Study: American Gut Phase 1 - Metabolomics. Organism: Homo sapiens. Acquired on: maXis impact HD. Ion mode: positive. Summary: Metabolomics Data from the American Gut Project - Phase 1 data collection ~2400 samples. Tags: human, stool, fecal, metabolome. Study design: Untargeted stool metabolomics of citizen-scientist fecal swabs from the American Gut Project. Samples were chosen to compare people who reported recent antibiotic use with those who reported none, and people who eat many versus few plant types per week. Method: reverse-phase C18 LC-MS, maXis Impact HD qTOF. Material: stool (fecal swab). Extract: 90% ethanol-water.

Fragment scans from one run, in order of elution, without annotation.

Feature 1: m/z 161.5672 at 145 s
#Mass,Rel. Int.
157.018,122
148.064,268
148.031,171
145.016,500
139.970,128
139.053,847
139.029,201
126.045,1000
119.000,104

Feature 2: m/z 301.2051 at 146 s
#Mass,Rel. Int.
285.182,25
284.178,153
283.176,1000
239.151,36
195.123,33
177.113,168
134.093,21
133.086,324
89.060,263

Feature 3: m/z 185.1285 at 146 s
#Mass,Rel. Int.
185.131,1000
178.993,64
177.016,70
168.104,70
160.967,91
141.960,91
138.088,64
135.942,82
135.054,64
128.948,73
127.095,123
126.093,491
117.047,61
83.086,202

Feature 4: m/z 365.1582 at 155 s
#Mass,Rel. Int.
365.155,239
363.161,1000
363.114,40
327.204,22
305.156,128
133.085,22
84.080,38

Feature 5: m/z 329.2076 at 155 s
#Mass,Rel. Int.
329.204,39
327.201,850
327.165,45
283.175,49
240.150,22
239.147,61
222.139,22
221.136,52
178.113,53
177.111,377
135.099,21
134.091,82
133.085,950
131.071,22
107.070,47
90.065,58
89.060,1000

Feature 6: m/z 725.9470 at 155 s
#Mass,Rel. Int.
725.942,272
694.703,90
599.045,262
598.040,1000
551.117,93
523.999,165
506.971,160
505.985,155
502.493,93
461.966,100
449.966,95
432.938,205
408.933,110
359.911,145
358.891,97
316.870,107
203.996,93
180.009,110

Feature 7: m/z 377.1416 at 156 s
#Mass,Rel. Int.
377.142,1000
375.173,35
351.964,38
349.082,25
319.185,27
319.138,198
275.110,38
271.165,36
260.094,26
256.111,30
255.116,39
248.041,35
245.153,27
227.045,28
176.973,25
153.081,34
129.103,24
107.050,32

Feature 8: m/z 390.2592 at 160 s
#Mass,Rel. Int.
388.254,163
373.231,53
372.231,266
371.227,1000
327.204,28
283.178,38
265.165,21
221.139,48
177.112,189
134.089,27
133.086,392
89.060,364

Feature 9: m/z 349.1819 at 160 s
#Mass,Rel. Int.
349.184,1000
347.166,79
331.138,105
303.129,67
300.095,71
285.130,69
256.038,79
233.188,69
227.202,71
226.089,81
224.057,100
211.069,86
210.042,67
208.068,76
201.099,69
190.046,69
189.055,74
109.101,69

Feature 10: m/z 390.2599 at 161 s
#Mass,Rel. Int.
388.254,154
373.234,41
372.231,240
371.227,1000
327.202,32
283.175,30
265.165,25
221.138,49
178.115,22
177.113,201
134.090,34
133.086,359
89.060,357

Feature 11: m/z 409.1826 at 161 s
#Mass,Rel. Int.
409.183,1000
407.241,36
407.188,567
406.208,18
392.215,14
390.681,13
377.906,17
349.186,76
322.222,13
239.104,13
234.018,16
233.021,52
215.009,14
207.056,27
196.813,14
173.036,14
145.025,18
131.065,13

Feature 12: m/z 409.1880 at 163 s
#Mass,Rel. Int.
409.184,145
407.190,1000
349.184,116

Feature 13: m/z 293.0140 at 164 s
#Mass,Rel. Int.
293.017,1000
285.173,68
281.008,65
271.060,86
269.118,83
257.084,83
247.109,65
245.100,68
217.060,95
214.090,109
205.081,118
203.116,62
189.130,95
174.068,80
149.058,68
130.070,68
118.064,74
116.074,101

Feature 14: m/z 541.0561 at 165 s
#Mass,Rel. Int.
273.029,79
272.035,128
271.031,1000
156.012,434
108.044,27

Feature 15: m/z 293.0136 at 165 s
#Mass,Rel. Int.
293.014,1000
272.064,61
247.168,69
240.125,71
222.075,71
220.030,66
214.090,61
205.082,79
193.086,84
192.943,61
188.093,102
184.065,69
167.068,87
161.069,77
119.081,61
86.061,69
85.066,74
84.079,82

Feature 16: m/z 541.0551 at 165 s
#Mass,Rel. Int.
539.290,32
538.304,20
393.199,22
273.028,89
272.038,118
271.032,1000
157.011,40
156.013,466
92.050,23

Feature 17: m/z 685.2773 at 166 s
#Mass,Rel. Int.
660.178,32
622.015,34
571.174,39
520.206,36
416.254,290
415.253,1000
415.182,63
412.308,33
366.042,42
327.198,61
271.037,64
265.164,35
215.140,33
187.048,33
177.110,131
156.013,98
133.087,293
89.060,191

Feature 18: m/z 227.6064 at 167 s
#Mass,Rel. Int.
207.054,433
205.091,1000
189.045,264
187.023,58
183.078,375
181.036,70
177.042,78
174.072,163
172.094,60
163.937,88
163.030,159
161.064,413
148.059,80
145.017,222
139.054,126
134.052,81
128.081,73
126.043,178

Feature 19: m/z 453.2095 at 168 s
#Mass,Rel. Int.
453.211,482
451.216,1000
394.216,28
393.210,132

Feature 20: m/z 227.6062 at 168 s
#Mass,Rel. Int.
225.069,78
207.052,309
205.092,1000
196.091,187
189.044,202
185.074,78
183.078,553
163.026,287
161.067,482
152.058,151
145.931,73
145.055,68
145.017,268
139.052,107
132.062,92
126.091,122
126.050,85
89.061,85

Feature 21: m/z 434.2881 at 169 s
#Mass,Rel. Int.
432.281,330
417.262,48
416.257,257
415.254,1000
371.227,28
327.201,29
265.166,30
221.139,44
178.116,21
177.112,184
134.088,21
133.086,359
90.065,23
89.060,321

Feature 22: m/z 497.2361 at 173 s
#Mass,Rel. Int.
497.236,1000
495.240,112
494.260,9
494.191,28
476.188,29
438.242,11
437.235,18
434.187,10
407.679,11
402.319,10
402.144,10
332.142,9
299.132,11
249.122,19
232.060,11
200.081,12
192.062,9
179.114,12

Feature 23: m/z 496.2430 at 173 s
#Mass,Rel. Int.
496.246,1000
494.250,67
494.204,190
476.196,63
462.357,48
439.242,106
438.248,76
437.239,468
394.216,51
338.954,48
328.864,42
300.741,44
300.151,36
270.110,35
226.012,37
193.081,59
181.096,36
177.060,48

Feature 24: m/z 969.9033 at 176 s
#Mass,Rel. Int.
969.906,469
953.879,128
952.897,333
951.889,1000
934.880,81
933.875,215
800.987,81
792.812,82
750.925,88
676.883,121
656.791,109
626.771,90
597.036,88
560.907,83
500.879,185
451.823,118
321.108,89
301.931,166

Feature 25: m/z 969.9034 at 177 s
#Mass,Rel. Int.
969.906,294
953.899,89
952.891,245
951.893,1000
804.888,117
803.878,428
733.918,83
652.796,188
639.759,94
626.776,222
560.897,108
542.890,124
510.863,82
500.877,117
398.984,97
357.952,142
228.937,83
149.024,327

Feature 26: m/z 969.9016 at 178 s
#Mass,Rel. Int.
969.913,281
952.897,258
951.892,1000
933.904,114
818.808,122
803.877,802
652.793,165
627.783,221
626.771,213
597.039,143
557.920,110
542.889,172
528.874,219
505.968,97
449.027,97
422.853,99
374.980,110
149.023,231

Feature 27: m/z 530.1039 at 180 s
#Mass,Rel. Int.
530.103,534
528.296,188
528.181,28
527.353,32
527.295,1000
526.291,84
517.285,74
356.075,30
355.076,105
354.072,652
321.091,29
185.051,56
170.028,101
138.054,135
133.085,33
110.061,34
108.045,37
103.038,43

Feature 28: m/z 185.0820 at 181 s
#Mass,Rel. Int.
185.083,1000
183.077,59
162.067,55
161.968,117
156.976,51
145.927,53
145.063,41
139.060,88
127.091,67
118.948,35
81.070,39

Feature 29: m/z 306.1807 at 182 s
#Mass,Rel. Int.
306.179,1000
289.153,266
288.106,120
287.148,96
280.156,123
262.158,100
246.134,110
239.161,120
234.916,100
226.108,103
215.119,120
193.063,93
167.082,332
164.070,306
149.070,163
116.072,96
109.100,206
89.056,110

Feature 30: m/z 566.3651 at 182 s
#Mass,Rel. Int.
566.365,56
564.360,1000
549.339,37
548.336,167
547.333,637
309.190,23
265.165,25
221.138,52
177.112,143
133.086,244
89.060,197
